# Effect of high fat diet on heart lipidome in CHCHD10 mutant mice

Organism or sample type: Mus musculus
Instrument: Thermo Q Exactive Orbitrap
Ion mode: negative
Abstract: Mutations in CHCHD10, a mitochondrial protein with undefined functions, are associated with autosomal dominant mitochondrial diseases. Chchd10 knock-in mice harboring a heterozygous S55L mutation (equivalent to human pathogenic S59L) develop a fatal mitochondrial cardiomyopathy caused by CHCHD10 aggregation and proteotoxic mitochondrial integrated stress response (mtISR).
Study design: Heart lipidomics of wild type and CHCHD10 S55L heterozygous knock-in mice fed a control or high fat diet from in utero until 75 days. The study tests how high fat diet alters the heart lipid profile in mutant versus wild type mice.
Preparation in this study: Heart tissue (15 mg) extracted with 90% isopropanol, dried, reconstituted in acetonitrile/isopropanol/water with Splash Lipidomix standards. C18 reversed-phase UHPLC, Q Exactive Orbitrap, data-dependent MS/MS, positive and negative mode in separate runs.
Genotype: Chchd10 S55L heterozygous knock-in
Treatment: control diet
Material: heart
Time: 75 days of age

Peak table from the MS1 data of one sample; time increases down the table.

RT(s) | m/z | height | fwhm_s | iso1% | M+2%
817 | 1474.829 | 1.9e5 | 13 | 89 | 41
817 | 863.507 | 6.7e4 | 13 | 62 | -
820 | 814.520 | 6.3e4 | 10 | 50 | 47
820 | 1051.526 | 4.4e4 | 13 | - | -
821 | 966.549 | 3.1e5 | 12 | 55 | 17
821 | 892.534 | 2.7e5 | 13 | 48 | 17
821 | 915.552 | 1.7e5 | 12 | - | -
821 | 841.536 | 1.5e5 | 12 | 51 | -
821 | 1034.536 | 1.1e5 | 11 | 57 | 18
821 | 960.521 | 9.7e4 | 12 | 49 | 17
821 | 652.457 | 8.1e4 | 13 | 41 | -
821 | 888.533 | 8.1e4 | 10 | 52 | -
821 | 983.538 | 7.9e4 | 12 | - | -
821 | 904.513 | 7.9e4 | 12 | 55 | -
821 | 909.522 | 6.4e4 | 12 | - | -
821 | 956.520 | 5.3e4 | 11 | 53 | -
821 | 1028.513 | 5.0e4 | 12 | 72 | 29
825 | 901.544 | 1.2e5 | 13 | 66 | 19
825 | 917.535 | 9.5e4 | 24 | - | -
825 | 235.926 | 5.9e4 | 175 | - | -
826 | 966.497 | 6.5e4 | 11 | 60 | -
826 | 854.481 | 5.1e4 | 12 | - | -
827 | 949.508 | 1.4e5 | 12 | 62 | -
827 | 837.491 | 9.9e4 | 11 | 26 | -
827 | 1017.495 | 4.6e4 | 14 | 68 | 31
829 | 1331.601 | 6.3e4 | 19 | 68 | 25
831 | 834.509 | 1.7e5 | 13 | 55 | 17
831 | 924.577 | 7.6e4 | 13 | 56 | 21
832 | 787.523 | 7.7e4 | 13 | 67 | 26
832 | 736.526 | 4.9e4 | 11 | 56 | -
833 | 719.536 | 4.1e5 | 13 | 43 | 12
833 | 743.489 | 1.3e5 | 13 | 43 | -
833 | 722.499 | 8.3e4 | 12 | 44 | 14
835 | 916.532 | 1.4e5 | 22 | - | -
837 | 975.524 | 6.1e4 | 11 | - | -
837 | 984.519 | 5.6e4 | 17 | - | -
838 | 907.536 | 5.2e5 | 13 | 60 | 17
839 | 923.466 | 5.3e4 | 12 | - | -
839 | 810.508 | 5.2e4 | 13 | 55 | -
839 | 904.602 | 5.0e4 | 12 | 48 | -
840 | 924.483 | 1.5e5 | 12 | 45 | -
840 | 897.467 | 7.7e4 | 13 | 58 | 34
840 | 941.474 | 6.6e4 | 12 | 46 | -
840 | 992.469 | 6.4e4 | 12 | 53 | -
840 | 1043.467 | 5.5e4 | 10 | 43 | -
840 | 1544.042 | 5.3e4 | 10 | 126 | 48
840 | 723.462 | 4.2e4 | 12 | 42 | -
841 | 856.496 | 5.3e5 | 12 | 39 | 8
841 | 907.494 | 3.3e5 | 12 | 54 | 13
841 | 901.476 | 1.2e5 | 11 | 50 | 23
841 | 855.478 | 9.7e4 | 12 | - | -
841 | 969.464 | 8.5e4 | 11 | 61 | 24
841 | 870.436 | 7.5e4 | 12 | 78 | -
841 | 914.457 | 4.5e4 | 13 | 50 | 73
841 | 710.478 | 4.1e4 | 12 | 51 | -
843 | 829.480 | 1.8e5 | 14 | 51 | 29
843 | 975.480 | 1.3e5 | 12 | 51 | -
844 | 588.467 | 2.4e5 | 13 | 40 | 8
844 | 761.496 | 1.4e5 | 13 | 35 | -
844 | 248.922 | 4.3e4 | 20 | - | -
845 | 891.480 | 1.0e5 | 15 | 39 | 25
845 | 871.551 | 8.7e4 | 14 | 66 | 25
846 | 828.481 | 1.9e5 | 14 | - | -
846 | 748.513 | 1.5e5 | 19 | 50 | -
846 | 896.469 | 7.8e4 | 11 | - | -
846 | 913.456 | 5.4e4 | 16 | - | -
850 | 830.527 | 6.3e4 | 12 | - | -
851 | 762.540 | 1.5e5 | 12 | 51 | -
851 | 643.435 | 7.4e4 | 9 | 29 | -
851 | 735.521 | 7.4e4 | 11 | 55 | -
851 | 977.530 | 7.2e4 | 10 | - | -
851 | 995.524 | 4.6e4 | 10 | - | -
851 | 271.055 | 4.4e4 | 12 | - | -
852 | 813.538 | 2.7e5 | 13 | - | -
852 | 1027.524 | 2.5e5 | 14 | - | -
852 | 786.506 | 1.6e5 | 8 | 39 | -
852 | 949.508 | 1.1e5 | 18 | - | -
852 | 1140.492 | 8.3e4 | 13 | 64 | -
852 | 1575.111 | 6.4e4 | 10 | 67 | -
852 | 1044.512 | 6.4e4 | 12 | - | -
852 | 309.171 | 5.9e4 | 32 | - | -
852 | 1088.481 | 4.2e4 | 13 | - | -
853 | 933.523 | 1.7e5 | 14 | 68 | -
853 | 1026.508 | 1.6e5 | 14 | - | -
853 | 1022.491 | 1.1e5 | 14 | 73 | 56
853 | 1095.512 | 9.6e4 | 16 | 55 | -
853 | 989.542 | 8.0e4 | 12 | 62 | -
853 | 1019.494 | 8.0e4 | 14 | - | -
853 | 1090.479 | 7.9e4 | 15 | 74 | -
853 | 1015.640 | 7.2e4 | 13 | - | -
853 | 1146.512 | 7.2e4 | 12 | 71 | -
853 | 1094.495 | 6.2e4 | 14 | - | -
853 | 685.525 | 6.0e4 | 14 | - | -
853 | 1043.497 | 4.1e4 | 12 | - | -
854 | 1078.523 | 2.1e5 | 14 | 61 | 29
854 | 1000.506 | 1.3e5 | 16 | 53 | 40
854 | 994.522 | 1.1e5 | 9 | - | -
854 | 875.652 | 9.0e4 | 7 | - | -
854 | 1089.492 | 6.9e4 | 12 | - | -
854 | 918.588 | 6.5e4 | 7 | - | -
854 | 1021.505 | 6.3e4 | 15 | - | -
854 | 1065.486 | 5.9e4 | 9 | 56 | -
854 | 1068.493 | 4.8e4 | 10 | 70 | -
854 | 379.268 | 4.5e4 | 26 | - | -
854 | 1133.475 | 4.2e4 | 14 | - | -
855 | 959.537 | 5.7e5 | 14 | 51 | 19
855 | 814.540 | 3.1e5 | 13 | 38 | 13
855 | 926.533 | 2.3e5 | 8 | 53 | 24
855 | 1028.530 | 1.2e5 | 13 | 40 | -
855 | 218.643 | 9.2e4 | 12 | - | -
855 | 875.476 | 8.6e4 | 12 | - | -
855 | 875.493 | 8.0e4 | 9 | - | -
855 | 812.546 | 4.5e4 | 9 | - | -
855 | 299.259 | 4.3e4 | 8 | - | -
857 | 1004.519 | 3.3e5 | 13 | 54 | 22
857 | 958.522 | 3.0e5 | 13 | - | -
857 | 932.520 | 2.9e5 | 14 | - | -
857 | 1072.505 | 1.6e5 | 13 | 65 | 27
857 | 976.530 | 1.2e5 | 15 | - | -
857 | 988.539 | 8.6e4 | 15 | - | -
857 | 935.521 | 7.6e4 | 13 | - | -
857 | 922.485 | 7.3e4 | 21 | 72 | -
857 | 1017.494 | 6.9e4 | 17 | - | -
857 | 1157.482 | 5.7e4 | 14 | - | -
857 | 1056.528 | 5.5e4 | 12 | 54 | -
857 | 218.768 | 4.4e4 | 10 | - | -
858 | 854.496 | 1.8e5 | 17 | 61 | -
858 | 820.516 | 6.7e4 | 12 | - | -
858 | 809.509 | 6.2e4 | 19 | - | -
858 | 650.949 | 5.9e4 | 8 | - | -
858 | 749.545 | 5.7e4 | 10 | 75 | -
858 | 473.282 | 5.1e4 | 42 | - | -
860 | 216.496 | 4.3e4 | 7 | - | -
861 | 632.493 | 1.2e5 | 13 | 42 | -
862 | 734.477 | 2.5e5 | 12 | 44 | -
862 | 795.517 | 1.5e5 | 15 | 45 | -
862 | 1055.462 | 1.3e5 | 12 | 63 | 25
862 | 959.444 | 6.5e4 | 10 | - | -
862 | 602.891 | 5.1e4 | 6 | - | -
862 | 958.470 | 5.0e4 | 9 | - | -
862 | 1012.488 | 4.6e4 | 20 | - | -
862 | 1079.468 | 4.5e4 | 10 | - | -
864 | 993.493 | 5.7e5 | 12 | 47 | 14
864 | 1061.483 | 2.4e5 | 9 | 42 | 19
864 | 987.477 | 2.2e5 | 13 | 58 | -
864 | 915.478 | 2.1e5 | 13 | - | -
864 | 1010.481 | 1.9e5 | 14 | - | -
864 | 1009.474 | 1.4e5 | 19 | - | -
864 | 917.480 | 1.1e5 | 13 | 53 | -
864 | 214.382 | 9.2e4 | 10 | - | -
864 | 983.462 | 9.0e4 | 20 | 64 | -
864 | 1024.423 | 7.7e4 | 8 | 61 | -
864 | 1002.447 | 6.7e4 | 12 | - | -
864 | 1129.471 | 6.1e4 | 16 | 98 | -
864 | 956.439 | 5.4e4 | 10 | 84 | -
864 | 948.495 | 4.5e4 | 15 | - | -
865 | 998.447 | 7.1e4 | 10 | - | -
865 | 955.491 | 6.0e4 | 13 | 78 | -
865 | 831.502 | 4.1e4 | 12 | - | -
866 | 793.502 | 2.1e5 | 12 | - | -
866 | 588.467 | 1.1e5 | 14 | - | -
866 | 977.476 | 1.0e5 | 9 | 66 | -
866 | 1078.466 | 9.2e4 | 12 | - | -
866 | 1307.599 | 9.0e4 | 10 | 64 | -
866 | 960.527 | 7.8e4 | 9 | 44 | -
866 | 999.448 | 7.4e4 | 13 | 85 | -
866 | 842.541 | 7.3e4 | 6 | - | -
866 | 1123.449 | 7.0e4 | 12 | - | -
866 | 1166.991 | 6.7e4 | 42 | - | -
866 | 960.445 | 4.5e4 | 8 | - | -
867 | 916.481 | 1.4e5 | 10 | - | -
868 | 878.496 | 1.2e5 | 13 | 54 | -
868 | 248.921 | 8.9e4 | 21 | - | -
868 | 895.484 | 5.8e4 | 7 | - | -
869 | 1011.485 | 1.1e5 | 14 | - | -
869 | 794.507 | 1.1e5 | 12 | - | -
869 | 650.949 | 7.2e4 | 11 | - | -
869 | 1027.473 | 6.9e4 | 10 | - | -
869 | 1103.469 | 6.6e4 | 15 | - | -
869 | 1165.721 | 5.3e4 | 9 | 77 | -
871 | 736.493 | 3.5e5 | 12 | 50 | 17
871 | 826.554 | 3.3e5 | 19 | 54 | 18
871 | 967.496 | 2.0e5 | 13 | - | -
871 | 892.530 | 1.5e5 | 18 | 77 | -
871 | 1051.447 | 6.9e4 | 19 | - | -
871 | 1077.456 | 5.8e4 | 15 | - | -
871 | 815.520 | 4.1e4 | 11 | - | -
872 | 1019.510 | 5.2e5 | 14 | 53 | 20
872 | 1087.496 | 1.9e5 | 13 | - | -
872 | 768.498 | 1.4e5 | 13 | - | -
872 | 1035.484 | 1.2e5 | 13 | - | -
872 | 634.881 | 9.1e4 | 26 | - | -
872 | 1028.462 | 8.6e4 | 12 | 52 | -
872 | 954.534 | 8.1e4 | 12 | - | -
872 | 982.454 | 8.0e4 | 13 | - | -
872 | 1024.464 | 7.8e4 | 13 | - | -
872 | 981.506 | 6.3e4 | 12 | - | -
872 | 1155.484 | 6.1e4 | 11 | 61 | -
872 | 1118.427 | 4.5e4 | 12 | 91 | -
872 | 997.514 | 4.3e4 | 13 | - | -
873 | 1036.498 | 2.0e5 | 15 | 43 | -
873 | 1003.495 | 1.1e5 | 14 | 59 | -
873 | 846.474 | 8.9e4 | 15 | - | -
873 | 1104.484 | 8.9e4 | 13 | - | -
873 | 220.886 | 8.6e4 | 12 | - | -
873 | 1026.468 | 6.1e4 | 15 | - | -
873 | 823.489 | 5.3e4 | 13 | - | -
873 | 633.886 | 4.3e4 | 18 | - | -
873 | 1089.502 | 4.1e4 | 11 | - | -
874 | 941.489 | 2.4e5 | 20 | - | -
874 | 1013.493 | 2.0e5 | 14 | 69 | 23
874 | 1081.481 | 1.2e5 | 13 | 66 | -
874 | 985.461 | 6.8e4 | 33 | 54 | -
874 | 844.455 | 5.3e4 | 9 | - | -
874 | 947.500 | 4.9e4 | 9 | - | -
874 | 1030.480 | 4.6e4 | 13 | 89 | -
874 | 1098.468 | 4.2e4 | 11 | - | -
875 | 828.480 | 4.9e5 | 13 | 54 | -
875 | 896.466 | 1.6e5 | 12 | 49 | 9
875 | 1339.735 | 9.3e4 | 12 | - | -
875 | 818.451 | 6.7e4 | 12 | 73 | -
875 | 984.485 | 6.5e4 | 11 | - | -
875 | 813.540 | 5.5e4 | 14 | - | -
875 | 254.015 | 4.4e4 | 6 | - | -
876 | 1271.748 | 3.2e5 | 14 | 66 | 28
876 | 848.545 | 2.9e5 | 14 | 54 | -
876 | 764.499 | 1.2e5 | 12 | 40 | 36
876 | 769.502 | 1.1e5 | 13 | - | -
876 | 1050.440 | 8.2e4 | 14 | - | -
876 | 1261.719 | 8.1e4 | 9 | 59 | 49
876 | 1288.738 | 7.8e4 | 12 | 62 | 34
876 | 669.450 | 7.3e4 | 16 | 42 | -
876 | 799.539 | 6.9e4 | 15 | - | -
876 | 889.521 | 6.7e4 | 11 | - | -
876 | 913.457 | 6.0e4 | 16 | 52 | -
876 | 1025.464 | 5.8e4 | 11 | - | -
876 | 1225.741 | 5.7e4 | 8 | - | -
876 | 1149.466 | 5.6e4 | 12 | - | -
876 | 916.532 | 5.3e4 | 9 | 56 | -
876 | 1008.400 | 5.0e4 | 9 | - | -
876 | 1197.746 | 4.8e4 | 8 | 85 | -
876 | 1172.469 | 4.5e4 | 13 | - | -
878 | 797.534 | 3.9e5 | 14 | - | -
878 | 842.515 | 3.4e5 | 13 | 55 | 16
878 | 845.470 | 1.6e5 | 13 | - | -
878 | 1088.504 | 9.7e4 | 15 | - | -
878 | 890.450 | 6.6e4 | 11 | 53 | -
878 | 964.453 | 6.1e4 | 6 | 55 | -
878 | 714.509 | 5.0e4 | 11 | - | -
879 | 909.552 | 3.8e5 | 19 | 58 | 18
879 | 924.576 | 2.2e5 | 11 | 55 | 20
879 | 791.519 | 2.1e5 | 14 | - | -
879 | 1053.492 | 4.3e4 | 6 | - | -
880 | 910.506 | 1.1e5 | 13 | 54 | 12
880 | 759.519 | 8.1e4 | 12 | - | -
880 | 826.501 | 4.2e4 | 12 | 42 | -
884 | 446.376 | 6.1e4 | 9 | - | -
885 | 904.531 | 4.5e4 | 22 | 26 | -
886 | 918.496 | 2.4e5 | 9 | 49 | 27
886 | 693.472 | 1.4e5 | 11 | 35 | -
886 | 963.477 | 8.5e4 | 9 | 51 | -
886 | 872.468 | 4.2e4 | 9 | - | -
886 | 265.148 | 4.1e4 | 26 | - | -
887 | 969.492 | 2.3e5 | 7 | 47 | 14
887 | 891.480 | 9.8e4 | 8 | 53 | 40
887 | 1037.488 | 8.8e4 | 16 | - | -
887 | 804.480 | 8.8e4 | 12 | 56 | -
887 | 986.481 | 8.4e4 | 8 | 60 | 37
887 | 748.513 | 8.1e4 | 15 | 39 | -
887 | 1004.187 | 5.2e4 | 15 | 122 | -
887 | 907.535 | 4.7e4 | 13 | - | -
888 | 968.564 | 9.0e4 | 13 | 65 | -
888 | 917.488 | 8.0e4 | 20 | - | -
888 | 917.568 | 6.2e4 | 13 | - | -
888 | 1031.463 | 4.8e4 | 8 | - | -
888 | 1191.738 | 4.3e4 | 11 | - | -
889 | 868.531 | 4.6e5 | 12 | 70 | 21
889 | 740.523 | 8.1e4 | 15 | 67 | -
889 | 1589.062 | 5.7e4 | 9 | 78 | -
889 | 852.519 | 5.3e4 | 13 | - | -
889 | 1005.517 | 5.2e4 | 7 | - | -
889 | 1105.477 | 4.6e4 | 15 | 83 | -
891 | 936.519 | 2.1e5 | 9 | 46 | 11
891 | 830.495 | 8.8e4 | 17 | - | -
891 | 930.502 | 8.3e4 | 9 | 50 | -
891 | 1044.493 | 5.1e4 | 10 | - | -
891 | 1067.482 | 4.6e4 | 13 | 77 | -
892 | 1002.510 | 9.4e4 | 15 | - | -
892 | 991.639 | 6.0e4 | 16 | - | -
893 | 908.519 | 2.2e5 | 14 | - | -
893 | 790.513 | 2.1e5 | 10 | - | -
893 | 1054.523 | 1.6e5 | 14 | 73 | 30
893 | 976.507 | 9.0e4 | 19 | - | -
893 | 999.493 | 7.7e4 | 13 | 75 | -
893 | 231.087 | 4.7e4 | 14 | - | -
894 | 803.555 | 1.9e5 | 16 | - | -
894 | 695.465 | 1.2e5 | 13 | 40 | -
894 | 903.530 | 9.2e4 | 10 | - | -
894 | 212.643 | 9.1e4 | 12 | - | -
894 | 1066.479 | 6.8e4 | 13 | - | -
894 | 1283.600 | 4.6e4 | 13 | - | -
894 | 898.484 | 4.5e4 | 8 | - | -
894 | 212.894 | 4.3e4 | 12 | - | -
894 | 1070.496 | 4.3e4 | 14 | - | -
895 | 934.522 | 2.6e5 | 12 | - | -
895 | 980.519 | 2.3e5 | 13 | 65 | 24
895 | 1003.524 | 1.7e5 | 16 | 65 | -
895 | 1065.492 | 5.1e4 | 9 | - | -
895 | 1063.492 | 4.7e4 | 12 | - | -
896 | 935.537 | 4.2e5 | 14 | 41 | -
896 | 995.508 | 2.2e5 | 12 | 42 | 39
896 | 790.543 | 1.6e5 | 12 | 45 | -
896 | 944.510 | 1.5e5 | 16 | - | -
896 | 1048.506 | 1.2e5 | 14 | 67 | -
896 | 998.490 | 1.0e5 | 16 | - | -
896 | 1071.509 | 7.9e4 | 14 | - | -
896 | 989.491 | 7.4e4 | 13 | - | -
896 | 964.539 | 7.1e4 | 12 | 71 | -
896 | 820.514 | 6.7e4 | 10 | - | -
896 | 831.500 | 6.3e4 | 14 | - | -
896 | 992.643 | 5.5e4 | 8 | - | -
896 | 1109.474 | 4.3e4 | 7 | 107 | -
896 | 977.508 | 4.2e4 | 23 | 84 | -
898 | 719.487 | 5.1e5 | 21 | 40 | 14
898 | 909.517 | 8.0e4 | 17 | - | -
898 | 970.520 | 6.6e4 | 8 | - | -
898 | 1116.493 | 5.6e4 | 14 | 70 | -
898 | 1013.497 | 5.2e4 | 10 | - | -
898 | 979.498 | 4.6e4 | 12 | - | -
899 | 859.620 | 7.6e4 | 7 | - | -
899 | 1028.537 | 6.2e4 | 13 | 78 | 54
899 | 1011.481 | 5.6e4 | 8 | 92 | -
900 | 945.515 | 9.0e4 | 14 | 20 | -
901 | 710.477 | 1.6e5 | 12 | 39 | -
901 | 1592.069 | 1.1e5 | 14 | 115 | -
901 | 895.534 | 9.4e4 | 12 | 50 | -
902 | 944.563 | 1.6e5 | 13 | 56 | -
902 | 894.575 | 5.5e4 | 7 | - | -
903 | 808.550 | 7.6e4 | 16 | 55 | -
903 | 814.519 | 7.2e4 | 12 | - | -
903 | 974.448 | 4.7e4 | 14 | - | -
905 | 815.521 | 7.0e4 | 9 | - | -
905 | 906.466 | 6.2e4 | 13 | 68 | -
905 | 900.491 | 6.0e4 | 11 | - | -
905 | 1594.074 | 5.8e4 | 13 | - | -
905 | 863.561 | 5.5e4 | 11 | - | -
905 | 912.454 | 5.4e4 | 12 | - | -
905 | 748.512 | 4.6e4 | 6 | - | -
905 | 594.435 | 4.4e4 | 8 | - | -
905 | 1012.550 | 4.2e4 | 13 | 62 | -
906 | 844.467 | 1.7e5 | 11 | 54 | 46
906 | 916.465 | 1.7e5 | 14 | 46 | -
906 | 1574.021 | 1.1e5 | 9 | 99 | 67
906 | 837.491 | 8.4e4 | 11 | 29 | -
906 | 938.458 | 8.0e4 | 11 | - | -
906 | 1058.458 | 5.6e4 | 11 | - | -
906 | 866.549 | 5.6e4 | 7 | - | -
906 | 1566.054 | 5.2e4 | 9 | 94 | -
906 | 765.527 | 5.1e4 | 9 | - | -
906 | 914.454 | 4.4e4 | 9 | - | -
907 | 871.486 | 5.5e5 | 13 | 45 | 11
907 | 922.483 | 3.8e5 | 13 | 55 | 19
907 | 543.438 | 3.4e5 | 12 | 50 | 18
907 | 526.448 | 3.2e5 | 12 | 56 | 15
907 | 892.532 | 2.8e5 | 14 | 48 | -
907 | 849.505 | 1.5e5 | 13 | - | -
907 | 990.469 | 1.4e5 | 12 | 57 | 38
907 | 870.470 | 1.3e5 | 13 | - | -
907 | 884.487 | 9.3e4 | 12 | - | -
907 | 1542.053 | 8.1e4 | 13 | 126 | 47
907 | 960.522 | 8.0e4 | 13 | 50 | -
907 | 973.442 | 6.0e4 | 12 | - | -
907 | 1052.440 | 5.9e4 | 14 | 55 | -
907 | 933.453 | 5.8e4 | 12 | - | -
907 | 954.505 | 5.1e4 | 30 | - | -
907 | 938.525 | 4.6e4 | 7 | 52 | -
907 | 1041.427 | 4.1e4 | 13 | - | -
908 | 939.473 | 1.5e5 | 13 | 50 | -
908 | 984.453 | 1.1e5 | 12 | 64 | 37
908 | 812.486 | 7.8e4 | 12 | - | -
908 | 1007.459 | 6.2e4 | 11 | - | -
908 | 786.449 | 5.7e4 | 9 | - | -
908 | 887.460 | 5.0e4 | 9 | - | -
908 | 881.476 | 4.8e4 | 12 | - | -
908 | 913.459 | 4.6e4 | 6 | - | -
908 | 1596.000 | 4.6e4 | 7 | 146 | -
908 | 931.436 | 4.5e4 | 11 | 70 | -
909 | 516.419 | 1.3e5 | 11 | 49 | -
909 | 764.524 | 1.1e5 | 14 | - | -
909 | 765.577 | 9.1e4 | 11 | 47 | -
909 | 848.468 | 5.7e4 | 11 | - | -
909 | 956.462 | 5.0e4 | 13 | 53 | -
910 | 750.540 | 9.4e4 | 13 | 51 | -
910 | 934.439 | 6.9e4 | 11 | 61 | 48
910 | 673.527 | 4.9e4 | 8 | - | -
910 | 863.507 | 4.4e4 | 9 | - | -
912 | 843.479 | 6.2e4 | 8 | - | -
912 | 602.892 | 4.6e4 | 18 | - | -
913 | 780.480 | 9.9e4 | 12 | 57 | -
913 | 871.534 | 7.8e4 | 14 | 40 | -
